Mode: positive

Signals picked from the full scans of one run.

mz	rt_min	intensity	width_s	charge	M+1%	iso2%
697.588	16.24	2.3e1	3	-	-	-
509.448	16.24	2.1e1	6	-	-	-
558.464	16.24	2.1e1	6	-	-	-
545.435	16.24	1.9e1	9	-	-	-
427.295	16.24	1.8e1	7	-	-	-
527.508	16.24	1.8e1	4	-	-	-
540.829	16.24	1.4e1	5	-	-	-
692.651	16.25	5.1e1	4	-	-	-
549.478	16.25	3.3e1	7	-	-	-
673.586	16.25	3.3e1	7	-	-	-
572.464	16.25	2.7e1	3	-	-	-
544.440	16.25	2.1e1	17	-	-	-
610.578	16.25	7.2e1	12	-	-	-
607.550	16.25	6.2e1	19	-	-	-
637.587	16.25	5.2e1	10	-	-	-
652.611	16.25	5.0e1	7	-	-	-
522.461	16.25	5.0e1	3	-	-	-
621.549	16.25	4.6e1	7	-	-	-
526.496	16.25	3.8e1	5	-	-	-
146.979	16.25	3.7e1	21	-	-	-
573.468	16.25	2.9e1	7	-	-	-
397.264	16.25	1.8e1	4	-	-	-
186.984	16.25	1.7e1	4	-	-	-
666.617	16.26	4.7e1	4	-	-	-
713.600	16.26	2.0e1	8	-	-	-
530.410	16.26	1.9e1	4	-	-	-
521.460	16.26	1.7e1	6	-	-	-
419.293	16.26	1.7e1	6	-	-	-
538.497	16.27	6.7e1	3	-	-	-
616.533	16.27	6.1e1	13	-	-	-
665.609	16.27	4.8e1	6	-	-	-
518.306	16.27	2.8e1	3	2	43	-
170.094	16.27	1.7e1	3	-	-	-
504.417	16.27	1.7e1	6	-	-	-
568.540	16.28	7.6e1	8	-	-	-
548.476	16.28	5.6e1	8	-	-	-
577.509	16.28	4.0e1	5	-	-	-
649.577	16.28	3.5e1	4	-	-	-
496.447	16.28	2.8e1	9	-	-	-
687.593	16.28	2.7e1	2	-	-	-
587.493	16.28	2.3e1	4	-	-	-
136.027	16.28	1.6e1	5	-	-	-
927.162	16.28	1.3e1	5	-	-	-
649.589	16.29	4.4e1	7	-	-	-
551.483	16.29	3.6e1	6	-	-	-
661.602	16.29	3.6e1	3	-	-	-
498.467	16.29	3.4e1	4	-	-	-
645.557	16.29	3.3e1	9	-	-	-
541.507	16.29	2.8e1	5	-	-	-
182.191	16.29	2.5e1	5	-	-	-
552.512	16.30	6.5e1	5	-	-	-
510.469	16.30	4.0e1	9	-	-	-
520.439	16.30	3.4e1	3	-	-	-
691.627	16.30	3.1e1	4	-	-	-
586.487	16.30	2.9e1	4	-	-	-
523.466	16.30	2.3e1	8	-	-	-
182.968	16.30	1.9e1	5	-	-	-
186.974	16.30	1.5e1	7	-	-	-
593.538	16.30	6.1e1	13	-	-	-
574.482	16.30	4.7e1	17	-	-	-
589.504	16.30	3.4e1	11	-	-	-
689.614	16.30	3.4e1	4	-	-	-
555.521	16.30	3.0e1	3	-	-	-
572.470	16.30	2.9e1	4	-	-	-
103.962	16.30	2.5e1	9	-	-	-
712.621	16.30	2.3e1	5	-	-	-
250.169	16.30	1.9e1	3	-	-	-
638.596	16.31	6.3e1	6	-	-	-
508.445	16.31	3.5e1	13	-	-	-
546.456	16.31	3.4e1	9	-	-	-
670.569	16.31	3.1e1	8	-	-	-
470.442	16.31	1.8e1	4	-	-	-
486.463	16.31	1.7e1	3	-	-	-
524.473	16.32	5.3e1	6	-	-	-
605.529	16.32	4.6e1	4	-	-	-
577.499	16.32	4.4e1	13	-	-	-
686.590	16.32	3.6e1	5	-	-	-
215.117	16.32	2.8e1	7	-	-	-
514.492	16.32	2.3e1	7	-	-	-
243.881	16.32	2.1e1	5	-	-	-
521.435	16.32	1.8e1	4	-	-	-
660.582	16.33	5.7e1	4	-	-	-
605.540	16.33	5.4e1	6	-	-	-
658.575	16.33	5.4e1	8	-	-	-
522.458	16.33	3.9e1	6	-	-	-
677.620	16.33	3.4e1	5	-	-	-
556.528	16.33	3.2e1	4	-	-	-
925.542	16.33	2.5e1	4	-	-	-
532.440	16.33	2.5e1	5	-	-	-
715.142	16.33	1.5e1	15	-	-	-
562.489	16.34	6.0e1	14	-	-	-
674.600	16.34	5.2e1	22	-	-	-
688.617	16.34	4.1e1	5	-	-	-
672.587	16.34	4.1e1	18	-	-	-
700.611	16.34	3.7e1	4	-	-	-
925.560	16.34	3.2e1	5	-	-	-
338.325	16.34	3.0e1	5	-	-	-
657.565	16.34	2.1e1	6	-	-	-
511.471	16.34	1.5e1	5	-	-	-
632.561	16.35	7.1e1	6	-	-	-
550.487	16.35	6.9e1	18	-	-	-
644.548	16.35	6.0e1	6	1	57	-
659.565	16.35	4.5e1	5	-	-	-
534.460	16.35	3.9e1	5	-	-	-
140.996	16.35	2.5e1	4	-	-	-
170.094	16.35	1.5e1	4	-	-	-
554.381	16.35	1.1e1	4	-	-	-
564.509	16.35	7.3e1	10	-	-	-
565.508	16.35	4.4e1	13	-	-	-
701.602	16.35	2.2e1	4	-	-	-
740.636	16.35	2.1e1	6	-	-	-
671.541	16.35	1.8e1	2	-	-	-
683.574	16.35	1.6e1	7	-	-	-
487.335	16.35	1.5e1	7	-	-	-
731.672	16.35	1.4e1	5	-	-	-
590.515	16.36	7.4e1	4	-	-	-
560.467	16.36	4.4e1	4	-	-	-
681.644	16.36	2.8e1	6	-	-	-
567.522	16.37	4.1e1	3	-	-	-
539.488	16.37	3.6e1	11	-	-	-
612.490	16.37	2.4e1	8	-	-	-
616.102	16.37	1.4e1	6	-	-	-
760.673	16.37	1.4e1	5	-	-	-
649.575	16.38	3.9e1	4	-	-	-
623.550	16.38	3.6e1	4	-	-	-
265.949	16.38	2.7e1	4	-	-	-
391.255	16.38	1.6e1	4	-	-	-
406.304	16.38	1.4e1	5	-	-	-
582.547	16.39	6.9e1	14	-	-	-
629.521	16.39	3.5e1	6	-	-	-
742.652	16.39	2.1e1	5	-	-	-
626.151	16.39	1.8e1	4	-	-	-
186.147	16.39	1.7e1	6	-	-	-
602.519	16.40	6.1e1	38	-	-	-
562.496	16.40	5.6e1	4	-	-	-
595.554	16.40	5.0e1	5	-	-	-
588.486	16.40	4.7e1	4	-	-	-
526.492	16.40	4.6e1	15	-	-	-
688.610	16.40	3.8e1	4	-	-	-
615.513	16.40	3.7e1	3	-	-	-
624.149	16.40	3.4e1	7	-	-	-
496.436	16.40	3.3e1	5	-	-	-
558.469	16.41	2.4e1	3	-	-	-
494.428	16.41	2.2e1	4	-	-	-
136.027	16.41	1.5e1	4	-	-	-
111.520	16.41	1.4e1	3	-	-	-
593.532	16.41	5.6e1	25	-	-	-
628.530	16.41	4.0e1	5	-	-	-
670.580	16.41	3.1e1	6	-	-	-
613.119	16.41	2.8e1	4	-	-	-
697.562	16.41	2.6e1	4	-	-	-
559.450	16.41	2.5e1	12	-	-	-
625.162	16.41	2.1e1	8	-	-	-
450.361	16.41	1.7e1	6	-	-	-
646.572	16.42	6.4e1	14	-	-	-
605.530	16.42	5.8e1	4	-	-	-
540.506	16.42	5.0e1	7	-	-	-
652.608	16.42	4.9e1	5	-	-	-
684.592	16.42	3.2e1	7	-	-	-
336.312	16.42	3.0e1	5	-	-	-
139.988	16.42	2.6e1	13	-	-	-
793.493	16.43	4.5e1	5	-	-	-
510.462	16.43	4.2e1	4	-	-	-
652.623	16.43	4.1e1	4	-	-	-
647.564	16.43	3.6e1	4	-	-	-
273.160	16.43	3.3e1	4	-	-	-
599.496	16.43	3.2e1	5	-	-	-
643.529	16.43	2.8e1	8	-	-	-
301.125	16.43	1.2e1	6	-	-	-
632.557	16.44	7.3e1	9	1	65	-
553.501	16.44	4.0e1	8	-	-	-
549.467	16.44	3.7e1	6	-	-	-
653.602	16.44	2.8e1	4	-	-	-
627.507	16.44	2.7e1	5	-	-	-
568.532	16.45	6.9e1	15	-	-	-
610.573	16.45	6.5e1	14	-	-	-
616.534	16.45	6.3e1	15	-	-	-
636.577	16.45	6.0e1	7	-	-	-
624.584	16.45	5.5e1	4	-	-	-
554.522	16.45	5.0e1	10	-	-	-
623.569	16.45	4.8e1	10	-	-	-
551.493	16.45	4.0e1	8	-	-	-
687.589	16.45	3.4e1	5	-	-	-
587.477	16.45	2.8e1	5	-	-	-
482.433	16.45	1.8e1	4	-	-	-
185.116	16.45	1.2e1	5	-	-	-
622.570	16.46	7.2e1	10	-	-	-
536.471	16.46	5.2e1	7	-	-	-
749.476	16.46	4.3e1	2	-	-	-
702.616	16.46	3.5e1	6	-	-	-
538.492	16.46	6.2e1	20	-	-	-
129.991	16.46	3.0e1	9	-	-	-
111.523	16.46	1.6e1	4	-	-	-
147.936	16.46	1.2e1	5	-	-	-
604.533	16.47	7.4e1	10	-	-	-
690.621	16.47	4.6e1	4	-	-	-
591.518	16.47	4.3e1	8	-	-	-
691.612	16.47	2.8e1	7	-	-	-
585.572	16.47	1.3e1	3	-	-	-
757.685	16.47	1.2e1	5	-	-	-
605.542	16.48	4.9e1	6	-	-	-
601.494	16.48	3.6e1	7	-	-	-
659.549	16.48	3.6e1	6	-	-	-
611.583	16.48	3.2e1	8	-	-	-
397.270	16.48	1.9e1	6	-	-	-
611.453	16.48	1.6e1	4	-	-	-
621.557	16.49	4.6e1	3	-	-	-
647.575	16.49	4.5e1	4	-	-	-
146.981	16.49	3.5e1	4	-	-	-
525.478	16.49	3.4e1	12	-	-	-
549.480	16.49	3.1e1	5	-	-	-
508.453	16.49	3.1e1	5	-	-	-
541.510	16.49	2.2e1	5	-	-	-
102.088	16.49	2.1e1	3	-	-	-
494.433	16.49	2.1e1	4	-	-	-
467.395	16.49	1.3e1	5	-	-	-
590.519	16.50	7.5e1	18	-	-	-
660.589	16.50	6.3e1	40	-	-	-
603.514	16.50	4.4e1	6	-	-	-
546.469	16.50	3.3e1	6	-	-	-
671.578	16.50	2.3e1	6	-	-	-
681.656	16.50	1.9e1	6	-	-	-
513.476	16.50	1.2e1	6	-	-	-
650.606	16.51	6.6e1	17	-	-	-
646.576	16.51	5.9e1	5	-	-	-
560.478	16.51	3.5e1	3	-	-	-
691.627	16.51	2.6e1	5	-	-	-
561.454	16.51	2.4e1	2	-	-	-
579.526	16.52	3.8e1	6	-	-	-
718.655	16.52	2.7e1	3	-	-	-
698.590	16.52	2.4e1	7	-	-	-
427.286	16.52	2.2e1	8	-	-	-
763.669	16.52	1.2e1	8	-	-	-
678.621	16.52	5.7e1	7	-	-	-
684.589	16.52	3.4e1	6	-	-	-
651.618	16.52	2.9e1	5	-	-	-
639.628	16.52	2.4e1	4	-	-	-
547.451	16.52	2.1e1	5	-	-	-
250.170	16.52	2.0e1	4	-	-	-
648.585	16.53	7.0e1	17	-	-	-
664.604	16.53	6.0e1	5	-	-	-
633.547	16.53	5.4e1	4	-	-	-
574.495	16.53	4.1e1	5	-	-	-
629.530	16.53	4.0e1	7	-	-	-
631.533	16.53	3.4e1	5	-	-	-
512.476	16.53	3.3e1	12	-	-	-
537.478	16.53	3.0e1	5	-	-	-
520.449	16.53	2.8e1	23	-	-	-
535.469	16.53	2.7e1	4	-	-	-
611.130	16.53	2.6e1	2	-	-	-
661.437	16.53	2.3e1	4	-	-	-
149.933	16.53	1.5e1	4	-	-	-
596.555	16.54	5.5e1	4	-	-	-
600.495	16.54	3.8e1	9	-	-	-
569.538	16.54	3.3e1	3	-	-	-
714.608	16.54	2.6e1	8	-	-	-
587.484	16.54	2.4e1	4	-	-	-
419.297	16.54	2.3e1	6	-	-	-
681.526	16.54	1.9e1	5	-	-	-
676.599	16.55	5.9e1	6	-	-	-
646.564	16.55	5.9e1	5	-	-	-
548.474	16.55	4.9e1	10	-	-	-
642.548	16.55	3.3e1	4	-	-	-
158.961	16.55	2.8e1	4	-	-	-
383.251	16.55	1.9e1	3	-	-	-
102.093	16.55	1.8e1	4	-	-	-
726.627	16.56	2.5e1	4	-	-	-
170.094	16.56	1.6e1	5	-	-	-
477.371	16.56	1.3e1	5	-	-	-
564.502	16.57	6.8e1	10	-	-	-
586.480	16.57	3.6e1	11	-	-	-
146.978	16.57	3.6e1	3	-	-	-
613.474	16.57	2.1e1	3	-	-	-
567.517	16.57	4.5e1	20	-	-	-
553.509	16.57	3.8e1	26	-	-	-
614.505	16.57	3.7e1	7	-	-	-
546.455	16.57	3.4e1	8	-	-	-
621.384	16.57	2.6e1	4	-	-	-
547.461	16.57	2.5e1	6	-	-	-
507.428	16.57	2.2e1	4	-	-	-
632.553	16.58	6.3e1	6	-	-	-
692.626	16.58	4.8e1	5	-	-	-
215.122	16.58	4.2e1	8	-	-	-
129.989	16.58	2.9e1	6	-	-	-
103.963	16.58	2.4e1	6	-	-	-
726.597	16.58	1.8e1	5	-	-	-
536.480	16.59	5.6e1	6	-	-	-
605.527	16.59	4.3e1	4	-	-	-
694.620	16.59	4.1e1	2	-	-	-
628.536	16.59	3.6e1	6	-	-	-
510.461	16.59	3.3e1	3	-	-	-
103.959	16.59	2.4e1	20	-	-	-
667.632	16.59	2.1e1	5	-	-	-
585.462	16.59	1.5e1	5	-	-	-
630.546	16.60	5.1e1	8	-	-	-
688.611	16.60	4.6e1	5	-	-	-
338.326	16.60	3.0e1	11	-	-	-
102.132	16.60	3.0e1	16	-	-	-
525.476	16.60	2.6e1	6	-	-	-
582.550	16.61	6.9e1	17	-	-	-
664.609	16.61	4.6e1	2	-	-	-
665.599	16.61	3.5e1	5	-	-	-
698.577	16.61	2.7e1	5	-	-	-
596.564	16.62	7.3e1	6	-	-	-
661.593	16.62	3.4e1	6	-	-	-
537.470	16.62	3.0e1	5	-	-	-
533.435	16.62	2.5e1	6	-	-	-
728.620	16.62	2.1e1	4	-	-	-
470.434	16.62	1.3e1	7	-	-	-
582.538	16.63	6.3e1	7	-	-	-
579.518	16.63	5.1e1	10	-	-	-
644.554	16.63	4.8e1	6	-	-	-
637.584	16.63	4.6e1	6	-	-	-
706.645	16.63	3.7e1	5	-	-	-
568.534	16.63	6.3e1	14	-	-	-
656.548	16.63	4.1e1	4	-	-	-
441.291	16.63	3.8e1	4	-	-	-
694.646	16.63	3.7e1	3	-	-	-
508.449	16.63	3.4e1	2	-	-	-
614.521	16.63	3.2e1	6	-	-	-
710.612	16.63	2.5e1	8	-	-	-
591.518	16.64	4.4e1	3	-	-	-
617.537	16.64	3.6e1	9	-	-	-
732.665	16.64	2.4e1	6	-	-	-
304.959	16.64	2.3e1	7	-	-	-
480.413	16.64	1.7e1	6	-	-	-
774.701	16.64	1.3e1	6	-	-	-
279.145	16.65	7.5e1	3	-	-	-
688.601	16.65	4.3e1	5	-	-	-
675.600	16.65	3.4e1	12	-	-	-
598.586	16.65	2.2e1	6	-	-	-
518.431	16.65	2.0e1	5	-	-	-
595.549	16.66	4.6e1	7	-	-	-
805.485	16.66	4.5e1	4	-	-	-
229.135	16.66	3.7e1	4	-	-	-
551.493	16.66	3.5e1	4	-	-	-
561.476	16.66	2.7e1	4	-	-	-
102.089	16.66	2.4e1	5	-	-	-
714.638	16.66	2.3e1	4	-	-	-
506.438	16.66	2.1e1	4	-	-	-
362.902	16.66	1.6e1	5	-	-	-
622.583	16.67	7.4e1	4	-	-	-
632.562	16.67	6.4e1	6	-	-	-
676.623	16.67	4.4e1	5	-	-	-
548.470	16.67	4.3e1	4	-	-	-
589.491	16.67	3.6e1	4	-	-	-
105.959	16.67	1.2e1	10	-	-	-
785.625	16.67	1.2e1	4	-	-	-
783.512	16.68	4.9e1	4	-	-	-
595.541	16.68	4.7e1	4	-	-	-
273.156	16.68	4.6e1	12	-	-	-
591.505	16.68	3.7e1	4	-	-	-
532.439	16.68	2.7e1	5	-	-	-
558.464	16.68	1.7e1	4	-	-	-
519.442	16.68	1.4e1	6	-	-	-
566.526	16.68	6.8e1	5	-	-	-
554.522	16.68	5.6e1	9	-	-	-
716.634	16.68	3.2e1	7	-	-	-
671.583	16.68	2.7e1	4	-	-	-
182.187	16.68	2.6e1	4	-	-	-
301.129	16.68	1.7e1	5	-	-	-
636.584	16.69	6.9e1	8	-	-	-
635.571	16.69	5.1e1	7	-	-	-
633.561	16.69	4.6e1	7	-	-	-
597.559	16.69	4.1e1	6	-	-	-
522.457	16.69	4.0e1	3	1	55	-
642.541	16.69	3.8e1	3	-	-	-
615.515	16.69	3.0e1	10	-	-	-
583.553	16.69	2.9e1	7	-	-	-
638.594	16.70	5.0e1	6	-	-	-
645.552	16.70	4.7e1	27	-	-	-
621.398	16.70	3.2e1	4	-	-	-
102.133	16.70	2.9e1	4	-	-	-
515.302	16.70	2.0e1	8	-	-	-
541.493	16.70	1.9e1	5	-	-	-
821.473	16.70	1.4e1	4	-	-	-
761.696	16.70	1.3e1	4	-	-	-
678.619	16.71	5.7e1	13	-	-	-
581.537	16.71	5.1e1	23	-	-	-
623.563	16.71	4.3e1	5	-	-	-
534.451	16.71	3.7e1	5	-	-	-
507.427	16.71	2.4e1	7	-	-	-
427.272	16.71	2.3e1	3	-	-	-
760.671	16.71	2.0e1	5	-	-	-
593.544	16.72	5.2e1	6	-	-	-
658.564	16.72	5.0e1	20	-	-	-
688.608	16.72	4.7e1	3	-	-	-
546.450	16.72	3.1e1	5	-	-	-
561.478	16.72	3.1e1	2	-	-	-
739.623	16.72	1.7e1	3	-	-	-
648.593	16.73	6.3e1	8	-	-	-
660.582	16.73	5.5e1	9	-	-	-
265.953	16.73	5.4e1	25	-	-	-
647.562	16.73	4.2e1	5	-	-	-
229.130	16.73	2.7e1	5	-	-	-
513.485	16.73	1.6e1	6	-	-	-
136.023	16.73	1.2e1	7	-	-	-
550.489	16.74	5.9e1	17	-	-	-
679.620	16.74	3.8e1	5	-	-	-
600.498	16.74	3.8e1	5	-	-	-
